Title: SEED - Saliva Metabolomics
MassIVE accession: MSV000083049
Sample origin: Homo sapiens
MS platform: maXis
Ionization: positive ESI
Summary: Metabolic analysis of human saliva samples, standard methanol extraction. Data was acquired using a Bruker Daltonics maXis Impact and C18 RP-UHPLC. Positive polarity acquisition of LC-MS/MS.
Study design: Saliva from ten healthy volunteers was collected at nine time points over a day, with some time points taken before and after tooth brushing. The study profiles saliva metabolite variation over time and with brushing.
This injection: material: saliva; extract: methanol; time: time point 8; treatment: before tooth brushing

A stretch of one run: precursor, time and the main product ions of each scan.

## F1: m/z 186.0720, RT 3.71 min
103.057 ... 19
115.057 ... 41
116.065 ... 53
117.063 ... 5
130.068 ... 100
131.076 ... 81
132.081 ... 12
133.091 ... 7
139.034 ... 12
141.030 ... 6
151.031 ... 11
153.036 ... 8
168.061 ... 19
170.059 ... 4

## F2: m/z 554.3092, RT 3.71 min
70.067 ... 34
120.084 ... 43
126.058 ... 25
181.119 ... 41
195.117 ... 68
219.155 ... 32
244.145 ... 21
279.140 ... 89
292.173 ... 53
361.232 ... 24
376.195 ... 54
389.227 ... 100
390.228 ... 25
473.250 ... 32

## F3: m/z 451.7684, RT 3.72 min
70.066 ... 22
86.099 ... 15
110.076 ... 13
120.083 ... 35
136.080 ... 11
173.132 ... 100
185.109 ... 19
194.133 ... 13
195.118 ... 15
212.146 ... 13
237.139 ... 32
254.166 ... 66
302.177 ... 12
401.238 ... 14

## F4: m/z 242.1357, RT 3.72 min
115.057 ... 12
116.065 ... 16
130.068 ... 4
131.076 ... 21
132.082 ... 5
133.091 ... 5
139.034 ... 6
151.034 ... 15
153.034 ... 5
166.045 ... 7
167.030 ... 3
168.061 ... 100
169.064 ... 8
170.058 ... 23

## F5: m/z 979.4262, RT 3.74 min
86.099 ... 89
167.085 ... 39
185.096 ... 34
203.143 ... 98
254.120 ... 42
280.171 ... 51
298.181 ... 52
411.270 ... 31
453.221 ... 49
500.318 ... 100
582.264 ... 74
587.351 ... 37
697.293 ... 43
796.366 ... 44

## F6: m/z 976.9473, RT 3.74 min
86.098 ... 65
167.085 ... 46
185.097 ... 26
203.143 ... 100
254.118 ... 25
280.173 ... 39
298.183 ... 39
339.174 ... 27
453.217 ... 28
500.318 ... 67
582.264 ... 49
587.352 ... 25
697.291 ... 37
796.363 ... 30

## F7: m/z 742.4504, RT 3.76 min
183.153 ... 36
211.149 ... 100
212.152 ... 13
282.224 ... 13
310.220 ... 96
311.223 ... 18
312.163 ... 44
423.306 ... 21
425.249 ... 58
426.252 ... 13
524.319 ... 48
525.322 ... 15
528.350 ... 46
529.354 ... 13

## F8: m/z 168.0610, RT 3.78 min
91.057 ... 4
115.057 ... 93
116.064 ... 100
117.062 ... 10
118.067 ... 9
125.018 ... 10
132.083 ... 12
133.091 ... 11
138.013 ... 4
149.019 ... 4
151.034 ... 10
152.031 ... 4
153.036 ... 14
168.061 ... 27

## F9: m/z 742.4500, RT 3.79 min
173.133 ... 16
183.153 ... 44
188.074 ... 20
211.149 ... 100
212.153 ... 13
213.165 ... 14
282.221 ... 17
310.219 ... 81
312.161 ... 38
423.305 ... 18
425.248 ... 48
524.319 ... 43
528.349 ... 33
529.355 ... 15

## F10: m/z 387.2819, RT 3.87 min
110.073 ... 6
150.040 ... 14
178.035 ... 72
178.123 ... 20
179.040 ... 7
179.128 ... 2
180.031 ... 2
191.048 ... 3
205.135 ... 100
206.139 ... 10
207.062 ... 3
296.080 ... 6
356.103 ... 2

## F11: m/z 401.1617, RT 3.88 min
109.013 ... 3
110.074 ... 5
123.045 ... 3
150.041 ... 21
151.040 ... 2
178.036 ... 100
179.038 ... 12
191.046 ... 2
192.050 ... 4
296.080 ... 8
356.103 ... 4
401.162 ... 2

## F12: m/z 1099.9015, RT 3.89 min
147.079 ... 11
226.123 ... 5
233.133 ... 5
244.134 ... 100
245.137 ... 11
354.185 ... 5
355.170 ... 5
389.190 ... 16
614.303 ... 5
632.318 ... 9
758.393 ... 5
856.455 ... 9
856.956 ... 8
857.441 ... 7

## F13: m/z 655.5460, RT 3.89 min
70.068 ... 13
110.073 ... 23
133.064 ... 29
136.078 ... 100
137.082 ... 14
185.059 ... 10
195.117 ... 9
231.066 ... 11
248.093 ... 11
258.104 ... 9
275.131 ... 18
313.167 ... 9
376.195 ... 14
555.303 ... 12

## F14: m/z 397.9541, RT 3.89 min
70.068 ... 9
93.047 ... 5
110.073 ... 53
111.080 ... 5
120.084 ... 14
150.040 ... 20
178.035 ... 100
179.039 ... 6
197.108 ... 7
225.102 ... 15
231.128 ... 7
239.119 ... 6
275.129 ... 5
296.079 ... 7

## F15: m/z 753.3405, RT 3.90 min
110.072 ... 7
133.063 ... 18
136.078 ... 100
137.081 ... 11
202.087 ... 7
213.056 ... 9
231.065 ... 9
248.092 ... 28
279.100 ... 14
411.169 ... 7
570.291 ... 10
575.274 ... 8
749.737 ... 20
750.069 ... 11

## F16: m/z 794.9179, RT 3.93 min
136.079 ... 20
147.081 ... 15
200.146 ... 13
216.103 ... 10
229.159 ... 100
230.163 ... 16
245.082 ... 19
258.115 ... 17
263.146 ... 22
340.158 ... 15
360.110 ... 13
455.186 ... 15
585.311 ... 14
699.260 ... 23

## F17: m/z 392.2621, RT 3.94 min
86.098 ... 15
103.058 ... 3
110.073 ... 5
120.083 ... 100
121.087 ... 13
233.169 ... 14
234.171 ... 3
245.187 ... 3
279.178 ... 3

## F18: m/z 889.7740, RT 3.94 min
136.078 ... 12
147.079 ... 18
226.123 ... 19
227.108 ... 12
233.134 ... 10
244.134 ... 100
245.137 ... 14
261.129 ... 9
278.154 ... 7
355.168 ... 20
389.190 ... 35
486.244 ... 7
614.307 ... 10
857.428 ... 11

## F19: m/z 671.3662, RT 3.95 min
70.067 ... 22
110.073 ... 10
136.078 ... 18
212.141 ... 17
226.125 ... 12
252.136 ... 11
263.144 ... 100
264.149 ... 17
295.181 ... 9
323.177 ... 22
573.806 ... 24
574.304 ... 17
664.877 ... 11
665.375 ... 10

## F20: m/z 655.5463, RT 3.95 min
110.074 ... 26
133.063 ... 16
136.078 ... 100
137.081 ... 8
202.113 ... 7
231.066 ... 15
233.099 ... 7
248.091 ... 7
249.164 ... 7
250.124 ... 8
258.102 ... 7
275.131 ... 12
279.104 ... 9
588.288 ... 9

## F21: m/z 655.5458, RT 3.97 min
86.099 ... 8
110.074 ... 37
119.051 ... 12
133.063 ... 22
136.079 ... 100
137.079 ... 11
202.086 ... 9
248.091 ... 15
251.109 ... 10
258.104 ... 11
275.130 ... 15
279.105 ... 10
466.227 ... 8
588.286 ... 9

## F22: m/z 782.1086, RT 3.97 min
116.073 ... 69
136.078 ... 57
226.123 ... 98
227.106 ... 56
233.132 ... 62
244.133 ... 100
309.696 ... 88
355.168 ... 55
358.227 ... 67
420.231 ... 58
438.243 ... 73
535.298 ... 70
614.342 ... 56
729.402 ... 62

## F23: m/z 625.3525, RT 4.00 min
116.073 ... 6
120.083 ... 10
126.057 ... 4
195.116 ... 6
233.136 ... 7
289.680 ... 5
338.207 ... 7
386.734 ... 10
387.238 ... 4
438.244 ... 7
477.998 ... 6
540.016 ... 14
622.040 ... 100
623.045 ... 24

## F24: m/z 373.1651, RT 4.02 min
109.013 ... 3
150.040 ... 21
178.036 ... 100
179.039 ... 10
180.032 ... 4
328.107 ... 2
373.165 ... 2

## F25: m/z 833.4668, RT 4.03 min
116.073 ... 70
120.083 ... 35
226.122 ... 56
323.179 ... 43
338.207 ... 43
386.735 ... 88
387.236 ... 43
420.231 ... 41
435.261 ... 37
438.243 ... 100
535.296 ... 38
614.337 ... 37
623.021 ... 52
811.966 ... 41

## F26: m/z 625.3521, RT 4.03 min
116.073 ... 2
120.083 ... 3
136.078 ... 3
387.236 ... 2
393.979 ... 3
413.985 ... 3
455.997 ... 4
476.004 ... 2
477.997 ... 7
540.015 ... 13
541.017 ... 3
558.027 ... 4
622.039 ... 100
623.042 ... 28

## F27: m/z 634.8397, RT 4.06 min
70.067 ... 6
87.058 ... 6
110.073 ... 10
120.083 ... 6
133.064 ... 11
136.078 ... 100
137.081 ... 8
231.064 ... 5
233.136 ... 7
285.140 ... 15
324.210 ... 8
338.209 ... 11
338.705 ... 6
386.734 ... 5

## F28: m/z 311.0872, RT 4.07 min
92.052 ... 21
108.047 ... 41
127.052 ... 4
141.056 ... 5
154.064 ... 12
155.072 ... 7
156.014 ... 38
156.080 ... 100
157.083 ... 6
173.062 ... 10
218.027 ... 9
230.085 ... 5
245.108 ... 13
311.087 ... 16

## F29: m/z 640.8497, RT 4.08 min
70.066 ... 8
136.078 ... 10
212.144 ... 5
226.122 ... 7
233.136 ... 5
252.139 ... 5
263.145 ... 65
264.146 ... 8
323.180 ... 7
333.069 ... 100
334.074 ... 11
505.321 ... 6
533.321 ... 12
585.315 ... 9

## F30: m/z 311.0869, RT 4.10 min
92.051 ... 25
108.047 ... 43
110.070 ... 7
127.054 ... 7
141.056 ... 7
154.064 ... 12
155.073 ... 8
156.015 ... 39
156.080 ... 100
157.083 ... 7
173.061 ... 10
218.028 ... 10
245.108 ... 11
311.086 ... 10

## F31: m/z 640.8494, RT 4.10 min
70.067 ... 21
110.073 ... 15
136.080 ... 17
212.146 ... 11
226.122 ... 9
233.134 ... 8
263.145 ... 100
264.148 ... 22
323.178 ... 22
337.228 ... 8
434.281 ... 11
505.323 ... 17
533.318 ... 22
585.315 ... 18

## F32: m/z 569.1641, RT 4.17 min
128.988 ... 100
129.990 ... 3
130.984 ... 4
167.089 ... 10
296.077 ... 29
297.081 ... 5

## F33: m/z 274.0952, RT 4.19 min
152.065 ... 13
153.069 ... 3
165.073 ... 16
166.080 ... 7
167.089 ... 100
168.092 ... 11

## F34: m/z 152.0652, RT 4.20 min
102.047 ... 4
125.046 ... 2
126.049 ... 11
150.049 ... 7
152.066 ... 100

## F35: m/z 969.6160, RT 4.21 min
286.182 ... 29
385.253 ... 18
454.274 ... 29
472.287 ... 30
549.351 ... 15
567.361 ... 50
568.365 ... 16
571.355 ... 14
585.372 ... 73
586.373 ... 25
666.432 ... 30
684.442 ... 100
685.446 ... 40
969.617 ... 25

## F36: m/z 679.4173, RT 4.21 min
120.083 ... 47
121.087 ... 7
173.130 ... 21
199.185 ... 11
201.127 ... 65
227.180 ... 8
233.169 ... 24
261.166 ... 19
303.177 ... 10
348.199 ... 100
349.200 ... 21
433.286 ... 8
461.284 ... 35
462.287 ... 16

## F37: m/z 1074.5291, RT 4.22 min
136.079 ... 98
166.088 ... 32
226.123 ... 89
265.123 ... 34
267.139 ... 96
355.170 ... 100
389.190 ... 98
517.250 ... 38
609.276 ... 55
614.305 ... 46
728.374 ... 32
805.401 ... 87
806.405 ... 47
1074.514 ... 39

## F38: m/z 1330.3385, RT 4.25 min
136.078 ... 41
226.123 ... 52
265.123 ... 39
267.140 ... 72
355.169 ... 100
389.190 ... 54
728.375 ... 35
778.403 ... 55
778.904 ... 50
955.481 ... 33
1074.512 ... 51
1142.086 ... 34
1142.591 ... 50
1143.089 ... 34

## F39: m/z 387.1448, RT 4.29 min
109.013 ... 6
117.058 ... 3
137.062 ... 4
148.024 ... 4
150.040 ... 37
151.044 ... 3
178.036 ... 100
179.039 ... 13
179.065 ... 3
180.036 ... 5
193.047 ... 16
195.063 ... 6
310.096 ... 16
311.097 ... 4

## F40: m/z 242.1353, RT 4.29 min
115.057 ... 22
116.064 ... 21
130.069 ... 4
131.075 ... 6
132.082 ... 5
133.092 ... 8
140.032 ... 4
151.034 ... 21
153.032 ... 5
166.048 ... 4
168.061 ... 100
169.064 ... 9
170.057 ... 29
186.074 ... 3

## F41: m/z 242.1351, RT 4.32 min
115.056 ... 4
116.063 ... 22
130.067 ... 2
131.076 ... 7
132.079 ... 3
133.090 ... 4
149.018 ... 3
151.034 ... 14
152.035 ... 2
153.033 ... 10
168.060 ... 100
169.064 ... 10
170.058 ... 29
171.059 ... 3

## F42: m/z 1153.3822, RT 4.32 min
70.067 ... 5
126.059 ... 5
279.139 ... 100
280.143 ... 17
544.286 ... 9
662.379 ... 5
784.750 ... 5
835.451 ... 9
836.453 ... 5
934.016 ... 5
983.040 ... 8
1079.601 ... 10
1080.099 ... 10
1080.601 ... 8

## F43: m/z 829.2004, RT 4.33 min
155.085 ... 29
195.116 ... 29
279.139 ... 49
302.156 ... 53
323.177 ... 32
376.195 ... 100
473.248 ... 94
474.250 ... 36
570.301 ... 51
667.358 ... 73
668.359 ... 31
714.393 ... 71
714.891 ... 62
715.393 ... 28

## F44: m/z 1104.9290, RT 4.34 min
195.116 ... 18
279.139 ... 30
376.194 ... 96
377.197 ... 20
473.248 ... 100
474.251 ... 26
570.304 ... 61
571.305 ... 20
667.358 ... 56
668.360 ... 22
714.391 ... 17
818.111 ... 24
861.465 ... 60
862.468 ... 32

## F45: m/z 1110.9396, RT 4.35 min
279.140 ... 27
376.194 ... 100
377.197 ... 19
473.248 ... 98
474.251 ... 29
570.302 ... 65
571.304 ... 25
667.357 ... 55
668.358 ... 21
714.893 ... 20
818.108 ... 26
861.468 ... 69
862.470 ... 35
1105.264 ... 23

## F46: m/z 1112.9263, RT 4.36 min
279.142 ... 21
376.193 ... 97
377.197 ... 30
473.248 ... 100
474.251 ... 38
570.302 ... 67
571.306 ... 21
667.357 ... 65
668.357 ... 26
818.112 ... 29
861.467 ... 66
862.469 ... 45
1105.261 ... 24
1112.925 ... 84

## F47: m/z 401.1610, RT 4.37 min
109.013 ... 3
137.062 ... 4
150.040 ... 23
151.043 ... 2
174.082 ... 2
178.036 ... 100
179.039 ... 12
180.032 ... 4
191.044 ... 2
207.063 ... 8
209.078 ... 3
310.096 ... 9

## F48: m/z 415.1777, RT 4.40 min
137.063 ... 4
150.041 ... 15
178.036 ... 100
179.039 ... 12
180.033 ... 4
191.044 ... 2
310.096 ... 5
415.178 ... 4

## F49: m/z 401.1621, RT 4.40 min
121.066 ... 3
137.061 ... 3
150.041 ... 20
174.083 ... 2
178.036 ... 100
179.039 ... 10
180.032 ... 3
207.062 ... 6
209.079 ... 5
310.097 ... 10
311.101 ... 3

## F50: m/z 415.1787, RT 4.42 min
137.063 ... 4
150.041 ... 17
178.036 ... 100
179.039 ... 11
180.033 ... 4
191.044 ... 2
310.098 ... 4
415.178 ... 3

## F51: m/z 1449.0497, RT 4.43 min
438.246 ... 20
535.300 ... 37
536.303 ... 11
614.344 ... 14
632.355 ... 26
633.359 ... 9
729.410 ... 100
730.413 ... 40
731.416 ... 10
876.482 ... 12
877.485 ... 6
1259.030 ... 9
1259.365 ... 9
1259.699 ... 7

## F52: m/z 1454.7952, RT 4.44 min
438.245 ... 20
535.300 ... 36
536.304 ... 11
614.344 ... 15
632.355 ... 26
633.358 ... 11
729.410 ... 100
730.413 ... 45
731.416 ... 12
876.483 ... 12
1259.030 ... 8
1259.363 ... 9
1259.699 ... 7
1454.798 ... 30

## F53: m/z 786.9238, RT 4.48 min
84.047 ... 9
86.099 ... 9
104.056 ... 14
130.053 ... 34
147.080 ... 72
200.144 ... 36
228.140 ... 20
240.104 ... 18
241.088 ... 43
258.115 ... 100
259.118 ... 14
276.126 ... 40
341.228 ... 11
534.306 ... 19

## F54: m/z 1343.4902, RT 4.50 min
310.184 ... 11
438.244 ... 36
535.299 ... 51
536.303 ... 14
614.346 ... 24
632.357 ... 32
729.410 ... 100
730.410 ... 40
1015.560 ... 19
1016.059 ... 24
1016.562 ... 19
1306.224 ... 13
1306.732 ... 14
1307.227 ... 13

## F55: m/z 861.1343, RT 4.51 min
155.084 ... 29
195.117 ... 35
279.141 ... 39
302.158 ... 48
323.179 ... 39
331.184 ... 25
376.194 ... 94
473.249 ... 100
570.305 ... 57
575.313 ... 28
667.358 ... 82
668.364 ... 33
696.389 ... 79
697.389 ... 44

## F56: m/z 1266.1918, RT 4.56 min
195.116 ... 13
438.243 ... 39
535.297 ... 52
536.301 ... 16
614.342 ... 23
632.351 ... 32
662.374 ... 11
696.383 ... 37
697.386 ... 13
729.405 ... 100
730.408 ... 38
876.477 ... 12
1018.550 ... 15
1024.543 ... 17

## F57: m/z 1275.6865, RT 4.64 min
438.243 ... 46
535.298 ... 61
632.353 ... 36
696.384 ... 87
697.387 ... 40
729.405 ... 100
730.408 ... 42
1018.557 ... 27
1024.545 ... 27
1121.277 ... 26
1121.610 ... 67
1121.946 ... 66
1122.278 ... 55
1122.611 ... 31

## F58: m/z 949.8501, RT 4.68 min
86.099 ... 53
110.074 ... 19
120.083 ... 17
136.078 ... 21
199.184 ... 100
227.180 ... 50
230.082 ... 34
244.135 ... 16
342.212 ... 31
343.163 ... 30
411.233 ... 18
456.255 ... 39
569.339 ... 34
949.849 ... 86

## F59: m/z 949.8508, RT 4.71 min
86.099 ... 26
110.074 ... 24
120.083 ... 66
129.105 ... 20
136.077 ... 100
183.118 ... 17
186.081 ... 16
204.090 ... 26
212.108 ... 19
240.140 ... 25
279.102 ... 15
603.284 ... 16
718.843 ... 17
949.855 ... 15

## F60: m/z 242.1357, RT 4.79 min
110.102 ... 4
115.057 ... 15
116.064 ... 14
117.067 ... 4
131.074 ... 5
132.083 ... 6
133.093 ... 9
151.032 ... 15
153.032 ... 9
166.044 ... 6
168.061 ... 100
169.062 ... 6
170.057 ... 20
171.060 ... 8
